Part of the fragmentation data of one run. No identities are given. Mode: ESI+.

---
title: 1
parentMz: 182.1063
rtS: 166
x: [107.0684, 108.0712, 121.0985, 131.0392, 144.9845, 154.0743, 163.0271, 163.1338, 164.1364, 180.1071, 182.1054]
ab: [297, 87, 142, 114, 99, 300, 202, 1000, 183, 87, 593]

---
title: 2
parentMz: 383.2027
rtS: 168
x: [185.1136, 186.1186, 189.0774, 191.0827, 289.1547, 381.1868, 383.2010]
ab: [1000, 180, 54, 67, 100, 114, 109]

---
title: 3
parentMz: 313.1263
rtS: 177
x: [105.0683, 125.0901, 149.0592, 209.0782, 213.0770, 237.1070, 275.1942, 313.1256]
ab: [49, 48, 103, 117, 42, 47, 48, 1000]

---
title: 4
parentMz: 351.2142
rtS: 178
x: [105.0651, 180.1097, 241.1219, 335.1404, 349.1932, 351.2142]
ab: [53, 50, 71, 71, 245, 1000]

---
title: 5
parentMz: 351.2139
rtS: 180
x: [135.0392, 173.0962, 191.1155, 192.1080, 198.1261, 275.1242, 291.1576, 331.1981, 349.1599, 349.1973, 351.2136]
ab: [41, 36, 35, 35, 50, 46, 36, 59, 54, 172, 1000]

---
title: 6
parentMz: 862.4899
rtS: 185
x: [193.0833, 337.2497, 338.2570, 347.1890, 381.1724, 397.1784, 412.2851, 413.2877, 430.2893, 431.2943, 466.3234, 467.3171, 483.3461, 488.2987, 489.3041, 490.3091, 502.2357, 521.1982]
ab: [30, 46, 36, 49, 43, 109, 69, 98, 37, 43, 107, 35, 28, 1000, 375, 42, 34, 34]

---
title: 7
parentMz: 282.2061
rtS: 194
x: [97.1003, 101.0025, 102.0889, 105.0686, 128.0731, 139.0737, 140.1125, 141.0513, 145.1011, 149.0593, 203.1042, 204.1066, 205.1158, 221.1130, 222.1214, 235.1312, 264.1967, 282.2051]
ab: [23, 44, 59, 26, 30, 38, 31, 38, 25, 42, 1000, 142, 30, 97, 31, 35, 137, 341]

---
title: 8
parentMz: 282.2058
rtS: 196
x: [102.0912, 103.0942, 128.0659, 135.1136, 181.1218, 203.1036, 204.1064, 221.1149, 222.1228, 264.1957, 282.2038]
ab: [102, 41, 77, 42, 59, 1000, 164, 99, 38, 104, 406]

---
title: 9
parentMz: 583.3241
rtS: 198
x: [153.0488, 155.0824, 177.0908, 303.1573, 304.1598, 304.1860, 305.1616, 305.1919, 306.2085, 321.1664, 565.4011, 581.2902, 581.3594]
ab: [14, 16, 15, 1000, 241, 172, 21, 27, 14, 43, 23, 30, 23]

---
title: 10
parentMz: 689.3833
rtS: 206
x: [205.0816, 207.0993, 208.1036, 247.1303, 260.1370, 261.1465, 262.1532, 301.1408, 319.1516, 331.1889, 347.1824, 348.1846, 349.1983, 350.2018, 363.1753, 365.1932, 366.1961, 367.2025]
ab: [38, 653, 66, 73, 35, 75, 35, 47, 143, 47, 308, 61, 589, 107, 45, 1000, 148, 32]

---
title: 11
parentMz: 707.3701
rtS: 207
x: [195.0989, 205.0830, 207.0988, 208.1023, 209.1045, 229.0746, 247.0840, 261.1457, 263.1271, 301.1409, 319.1513, 320.1538, 331.1873, 349.1996, 363.1734, 365.1942, 366.1971, 367.1989]
ab: [39, 45, 714, 79, 26, 29, 51, 72, 23, 26, 152, 34, 44, 24, 45, 1000, 234, 29]

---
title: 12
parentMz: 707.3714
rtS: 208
x: [195.1000, 205.0830, 206.1287, 207.0993, 208.1025, 247.1301, 261.1451, 262.1469, 301.1414, 319.1512, 320.1562, 331.1884, 332.1893, 347.1836, 363.1793, 365.1947, 366.1959, 367.1999]
ab: [18, 74, 35, 313, 42, 15, 53, 15, 38, 142, 23, 73, 18, 15, 25, 1000, 185, 28]

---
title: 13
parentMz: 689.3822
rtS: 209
x: [195.1012, 206.1254, 207.0983, 208.0988, 247.1328, 260.1408, 261.1448, 301.1405, 319.1523, 331.1873, 332.1935, 347.1827, 348.1837, 349.1984, 350.2015, 365.1934, 366.1943, 689.3827]
ab: [56, 78, 661, 52, 53, 71, 80, 141, 136, 126, 90, 477, 117, 777, 127, 1000, 136, 61]

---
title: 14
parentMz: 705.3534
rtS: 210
x: [165.0510, 195.0996, 205.0826, 206.1271, 207.0997, 208.1030, 221.1161, 247.1306, 261.1477, 279.1196, 301.1404, 319.1519, 331.1873, 347.1805, 363.1749, 365.1942, 366.1952, 367.2015]
ab: [37, 27, 43, 60, 250, 25, 26, 31, 50, 61, 24, 80, 45, 20, 30, 1000, 168, 18]

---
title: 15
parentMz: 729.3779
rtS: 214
x: [191.0682, 194.1246, 199.0730, 205.0821, 207.1003, 231.0975, 245.1117, 247.1284, 325.1405, 343.1520, 365.1926, 371.1820, 383.2069, 387.1723, 389.1921, 389.2641, 390.1956, 391.2027]
ab: [202, 62, 77, 62, 51, 181, 104, 78, 108, 96, 205, 63, 51, 71, 1000, 71, 281, 51]

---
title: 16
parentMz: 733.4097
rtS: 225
x: [151.0392, 191.0694, 205.0524, 205.0791, 207.0997, 221.1107, 227.1030, 245.1128, 303.1227, 333.2076, 343.1534, 365.1949, 367.2076, 368.2105, 377.2313, 389.1920, 390.1948, 391.2073]
ab: [81, 80, 79, 94, 252, 80, 84, 103, 90, 90, 79, 141, 503, 113, 77, 1000, 191, 98]

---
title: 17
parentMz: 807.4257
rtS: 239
x: [235.1301, 317.1697, 391.2108, 395.2000, 415.2174, 437.1934, 438.1962, 439.1960]
ab: [39, 50, 35, 91, 36, 1000, 363, 105]

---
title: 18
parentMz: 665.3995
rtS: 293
x: [116.9920, 159.0386, 188.0731, 202.0984, 227.1013, 228.1080, 267.1361, 268.1425, 279.1403, 285.1451, 296.1367, 300.1337, 333.2065, 337.1760, 353.2301, 355.1855, 356.1896, 357.1984]
ab: [88, 47, 44, 63, 143, 47, 82, 280, 65, 125, 49, 99, 74, 113, 48, 1000, 209, 94]

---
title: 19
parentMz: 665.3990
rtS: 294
x: [163.1078, 173.0538, 187.0699, 188.0710, 227.1011, 228.1050, 231.0970, 267.1324, 268.1406, 269.1412, 285.1457, 297.1418, 300.1297, 333.2054, 355.1857, 355.2522, 356.1881, 357.2026]
ab: [55, 53, 113, 61, 193, 49, 83, 66, 151, 52, 122, 58, 52, 115, 1000, 76, 241, 79]

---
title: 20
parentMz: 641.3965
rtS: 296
x: [166.0981, 205.1193, 207.0992, 245.1450, 246.1588, 247.1623, 263.1580, 278.1469, 287.1610, 288.1577, 315.1936, 316.1949, 331.1824, 333.2040, 334.2078, 355.1857, 356.1861, 573.3390]
ab: [28, 58, 57, 28, 273, 39, 60, 42, 106, 30, 69, 27, 32, 1000, 150, 62, 26, 25]

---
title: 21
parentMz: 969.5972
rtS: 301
x: [211.0614, 229.0738, 241.0723, 247.0842, 251.0966, 269.1069, 287.1168, 291.1267, 309.1381, 331.1563, 349.1691, 350.1710, 367.1803, 368.1823, 503.2674, 543.3035, 623.3646, 641.3670]
ab: [150, 160, 169, 254, 159, 414, 194, 142, 174, 621, 1000, 300, 513, 131, 154, 127, 121, 156]

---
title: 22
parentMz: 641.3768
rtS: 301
x: [133.0619, 150.0645, 195.0943, 206.1278, 207.0993, 208.1008, 209.1146, 223.1307, 235.1297, 246.1599, 247.1305, 287.1620, 288.1660, 315.1927, 316.1967, 333.2043, 334.2070]
ab: [32, 11, 12, 107, 242, 25, 12, 16, 20, 21, 71, 84, 17, 135, 16, 1000, 163]

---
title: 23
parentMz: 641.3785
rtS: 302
x: [133.0630, 205.1183, 206.1274, 207.0995, 221.1131, 223.1290, 235.1294, 246.1214, 246.1570, 247.1307, 248.1327, 264.1315, 287.1605, 288.1624, 315.1936, 316.1973, 333.2044, 334.2070]
ab: [25, 16, 99, 204, 16, 18, 30, 13, 24, 463, 45, 15, 79, 16, 220, 59, 1000, 172]

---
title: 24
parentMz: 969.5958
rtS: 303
x: [251.0956, 269.1055, 281.1048, 285.1003, 287.1156, 288.1125, 291.1274, 331.1568, 332.1637, 349.1684, 350.1710, 367.1777, 368.1817, 463.2333, 543.2991, 544.3030, 641.3688, 659.3832]
ab: [159, 496, 87, 117, 158, 66, 86, 448, 96, 1000, 283, 276, 73, 95, 292, 69, 101, 68]

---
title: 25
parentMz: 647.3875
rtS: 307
x: [133.0641, 206.1275, 207.0975, 207.1297, 208.1007, 209.1057, 247.1316, 248.1335, 287.1615, 288.1664, 315.1931, 316.1957, 333.2027, 334.2068, 335.2094, 337.1055, 337.1722, 338.1051]
ab: [82, 156, 82, 83, 109, 67, 240, 116, 231, 115, 202, 178, 1000, 735, 238, 253, 71, 114]

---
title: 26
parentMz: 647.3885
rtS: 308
x: [133.0613, 206.1276, 207.0985, 207.1283, 247.1305, 248.1331, 287.1629, 288.1658, 315.1926, 316.1957, 333.2043, 334.2078, 335.2095, 337.1044, 337.1740, 338.1041, 339.1867, 341.2074]
ab: [80, 139, 178, 68, 174, 135, 198, 151, 253, 250, 923, 1000, 172, 198, 183, 65, 75, 62]

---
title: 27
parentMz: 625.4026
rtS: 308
x: [195.0913, 207.0984, 247.1324, 288.1707, 313.1664, 315.1932, 316.1956, 317.2070, 318.1181, 319.2267, 333.2028, 334.2067, 337.1053, 349.1785, 622.0263, 623.0300, 623.3569]
ab: [41, 57, 35, 42, 45, 1000, 232, 99, 37, 78, 135, 32, 33, 45, 132, 118, 36]

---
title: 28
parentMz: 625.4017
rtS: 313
x: [205.1191, 207.0986, 247.1284, 299.2012, 315.1929, 316.1946, 319.2245, 333.2020, 334.2024, 337.0985, 337.1662, 622.0266, 623.0335, 625.4041]
ab: [60, 75, 100, 71, 1000, 434, 175, 224, 43, 50, 40, 286, 85, 48]

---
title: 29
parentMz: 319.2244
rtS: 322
x: [117.0706, 155.0607, 162.9742, 171.1224, 181.1063, 193.1207, 195.1109, 240.1507, 240.9905, 299.1982, 301.2138, 302.2166, 319.2248]
ab: [102, 57, 114, 64, 67, 92, 55, 112, 60, 99, 98, 98, 1000]

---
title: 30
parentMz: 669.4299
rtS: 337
x: [145.0225, 173.0577, 195.1413, 206.1279, 227.1046, 228.1080, 229.1106, 245.1131, 246.1205, 335.2195, 336.2204, 339.1894, 357.2003, 358.2050]
ab: [88, 52, 41, 93, 78, 236, 73, 73, 73, 289, 59, 86, 1000, 155]

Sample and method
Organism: Cyanobacteria
Instrument: maXis
Study: Cyanobacteria Plate 32 33 34
Tags: cyanobacterial extracts
Repository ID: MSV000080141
